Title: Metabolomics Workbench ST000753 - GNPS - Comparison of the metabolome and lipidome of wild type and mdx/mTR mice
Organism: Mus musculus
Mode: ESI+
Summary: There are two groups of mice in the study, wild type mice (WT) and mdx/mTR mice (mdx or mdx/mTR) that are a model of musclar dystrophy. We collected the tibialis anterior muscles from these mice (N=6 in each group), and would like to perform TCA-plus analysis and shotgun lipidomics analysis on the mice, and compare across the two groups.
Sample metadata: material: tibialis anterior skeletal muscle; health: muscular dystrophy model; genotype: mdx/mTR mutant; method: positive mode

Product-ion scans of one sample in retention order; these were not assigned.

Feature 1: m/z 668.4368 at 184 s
59.0621; I=7.12 / 390.3234; I=2.01 / 564.2874; I=4.84 / 601.4661; I=2.50 / 608.1618; I=5.02 / 608.3219; I=11.30 / 619.4213; I=4.89 / 650.2639; I=1.30 / 651.3021; I=7.79 / 651.3511; I=7.79 / 668.4395; I=100.00

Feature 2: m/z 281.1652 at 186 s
121.0293; I=3.52 / 149.0223; I=51.17 / 150.0252; I=77.00 / 151.0278; I=100.00 / 206.0930; I=7.62 / 207.0908; I=20.69 / 281.1648; I=34.33

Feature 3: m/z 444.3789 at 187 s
59.0623; I=16.92 / 83.0906; I=3.28 / 88.1128; I=5.81 / 95.0864; I=3.09 / 100.1102; I=3.89 / 185.1182; I=7.93 / 285.2842; I=3.65 / 309.2125; I=37.98 / 310.2145; I=83.30 / 311.2965; I=3.81 / 323.2249; I=26.13 / 324.2267; I=68.97 / 335.2832; I=3.16 / 345.2814; I=18.86 / 345.3018; I=4.01 / 359.2994; I=4.09 / 363.2898; I=21.54 / 363.3251; I=7.68 / 367.3062; I=3.31 / 367.3244; I=6.48 / 377.3003; I=6.99 / 377.3486; I=16.08 / 383.2646; I=8.73 / 384.2475; I=18.48 / 384.2666; I=18.48 / 391.3619; I=11.54 / 395.3297; I=38.63 / 403.3168; I=4.34 / 409.3125; I=3.49 / 409.3426; I=7.28 / 409.3696; I=18.93 / 427.2839; I=3.57 / 427.3427; I=22.32 / 427.3764; I=30.65 / 442.8659; I=3.64 / 444.3800; I=100.00

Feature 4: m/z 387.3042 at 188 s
57.0735; I=1.68 / 59.0617; I=28.54 / 60.0668; I=4.19 / 67.0567; I=1.22 / 72.0444; I=1.26 / 78.0416; I=2.62 / 88.1106; I=2.09 / 109.1033; I=1.55 / 127.1079; I=2.51 / 131.0631; I=1.70 / 131.0889; I=3.40 / 149.0786; I=4.53 / 173.1237; I=7.54 / 199.1400; I=4.19 / 215.1422; I=4.36 / 239.2317; I=9.77 / 268.2533; I=2.43 / 268.2637; I=3.65 / 282.2469; I=1.25 / 286.1372; I=3.77 / 301.1373; I=9.02 / 301.1558; I=12.24 / 310.2758; I=35.40 / 327.0906; I=14.10 / 327.2111; I=15.44 / 327.3093; I=2.69 / 328.1857; I=6.73 / 328.3162; I=4.04 / 328.3392; I=5.38 / 329.2331; I=5.39 / 329.2490; I=2.69 / 352.3150; I=1.39 / 369.3268; I=15.70 / 370.2980; I=12.87 / 370.3347; I=4.29 / 387.3020; I=100.00

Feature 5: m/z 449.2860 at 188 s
59.0635; I=37.66 / 104.9912; I=7.36 / 307.2471; I=4.57 / 367.2808; I=100.00 / 389.2612; I=26.90 / 389.2801; I=4.44 / 407.2754; I=5.34 / 414.3377; I=3.59 / 431.3791; I=7.94

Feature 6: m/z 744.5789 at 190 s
133.0862; I=1.24 / 177.1135; I=1.09 / 184.0757; I=0.87 / 309.1924; I=0.56 / 313.3131; I=1.07 / 357.3358; I=0.89 / 400.3136; I=0.68 / 603.4362; I=0.70 / 603.5134; I=0.67 / 683.5108; I=0.68 / 684.5051; I=2.11 / 709.4747; I=0.87 / 726.5017; I=0.53 / 727.4108; I=0.68 / 727.5540; I=13.95 / 742.2058; I=0.89 / 744.5815; I=100.00

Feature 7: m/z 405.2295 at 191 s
323.2263; I=100.00 / 345.2129; I=9.95 / 364.2455; I=13.96 / 405.2299; I=44.41

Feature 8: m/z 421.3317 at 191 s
59.0618; I=1.20 / 59.0649; I=0.73 / 81.0669; I=0.66 / 95.0853; I=0.96 / 143.1170; I=0.59 / 143.1480; I=1.76 / 149.0263; I=1.35 / 151.0693; I=0.60 / 249.0169; I=1.55 / 297.2454; I=1.69 / 298.0031; I=3.82 / 309.2124; I=2.56 / 326.0450; I=1.33 / 333.2728; I=1.79 / 335.1900; I=1.80 / 336.1869; I=1.35 / 338.2025; I=6.10 / 339.2049; I=19.04 / 361.1449; I=0.93 / 363.2535; I=0.94 / 375.3694; I=1.90 / 380.2326; I=13.96 / 389.3198; I=0.97 / 403.3334; I=1.48 / 421.3318; I=100.00

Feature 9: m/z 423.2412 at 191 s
59.0640; I=3.62 / 89.0593; I=5.18 / 133.0828; I=4.07 / 156.9761; I=3.93 / 170.9998; I=7.18 / 307.1255; I=5.50 / 323.2248; I=100.00 / 324.2309; I=11.30 / 341.1971; I=47.90 / 341.2420; I=15.93 / 382.2214; I=14.56 / 382.2582; I=49.51 / 391.3163; I=15.19 / 391.3499; I=6.20 / 405.2369; I=18.95 / 405.2817; I=7.89 / 405.3573; I=36.30 / 406.3630; I=52.29 / 423.2363; I=3.11

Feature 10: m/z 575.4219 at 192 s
59.0612; I=6.13 / 146.9871; I=1.52 / 149.0240; I=17.04 / 150.0245; I=5.44 / 205.0850; I=13.61 / 206.0877; I=4.82 / 279.1593; I=27.81 / 280.1636; I=30.32 / 297.1880; I=1.67 / 370.3466; I=0.97 / 387.2871; I=3.82 / 387.3099; I=7.71 / 431.3106; I=2.09 / 499.3574; I=7.59 / 515.1318; I=1.14 / 515.3002; I=7.14 / 516.2874; I=1.71 / 516.3242; I=2.29 / 516.3482; I=1.71 / 517.3574; I=4.29 / 517.3795; I=4.41 / 573.5280; I=3.01 / 575.4203; I=100.00

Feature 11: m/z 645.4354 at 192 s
301.0740; I=5.11 / 301.1416; I=100.00 / 367.2766; I=6.26 / 367.2924; I=5.33 / 504.3821; I=3.17 / 585.3969; I=7.03 / 645.4384; I=63.33

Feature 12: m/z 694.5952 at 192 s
350.3030; I=100.00 / 367.2814; I=20.95 / 579.5334; I=8.74 / 694.5947; I=27.03
